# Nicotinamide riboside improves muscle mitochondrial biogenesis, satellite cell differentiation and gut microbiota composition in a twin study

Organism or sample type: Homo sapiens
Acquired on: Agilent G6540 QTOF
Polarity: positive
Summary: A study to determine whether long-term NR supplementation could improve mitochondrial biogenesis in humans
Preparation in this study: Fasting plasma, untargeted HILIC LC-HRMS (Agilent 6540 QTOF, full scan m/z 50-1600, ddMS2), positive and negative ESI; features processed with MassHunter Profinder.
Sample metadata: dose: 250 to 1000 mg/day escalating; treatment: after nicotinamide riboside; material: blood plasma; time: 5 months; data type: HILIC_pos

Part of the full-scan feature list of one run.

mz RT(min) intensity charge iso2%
223.217 10.53 3.9e2 - -
152.099 10.55 5.6e2 - -
114.090 10.55 4.0e2 - -
139.047 10.56 5.1e2 - -
340.351 10.56 4.7e2 - -
123.085 10.57 6.2e2 - -
199.145 10.57 6.2e2 - -
155.081 10.57 5.0e2 - -
199.129 10.57 4.8e2 - -
267.179 10.57 4.2e2 - -
309.228 10.58 9.0e2 - -
89.059 10.58 7.2e2 - -
124.039 10.58 5.2e2 - -
281.197 10.59 8.3e2 - -
179.128 10.59 8.2e2 - -
235.000 10.59 6.3e2 - -
129.102 10.59 5.9e2 - -
103.050 10.59 5.0e2 - -
298.221 10.60 3.9e2 - -
193.143 10.61 1.2e3 - -
364.338 10.61 4.2e2 - -
237.170 10.62 1.7e3 - -
336.325 10.62 8.7e2 - -
196.154 10.62 5.7e2 - -
135.045 10.62 4.9e2 - -
393.286 10.62 4.5e2 - -
383.399 10.63 2.1e3 1 -
181.168 10.63 4.9e2 - -
325.202 10.63 4.7e2 - -
279.161 10.64 1.0e3 - -
237.232 10.64 6.7e2 - -
178.109 10.64 4.7e2 - -
223.155 10.65 1.7e3 - -
251.185 10.65 1.3e3 - -
193.930 10.65 3.9e2 - -
419.315 10.65 3.8e2 - -
209.138 10.66 7.9e2 - -
132.076 10.66 3.8e2 - -
168.123 10.67 1.9e3 - -
256.175 10.67 9.3e2 - -
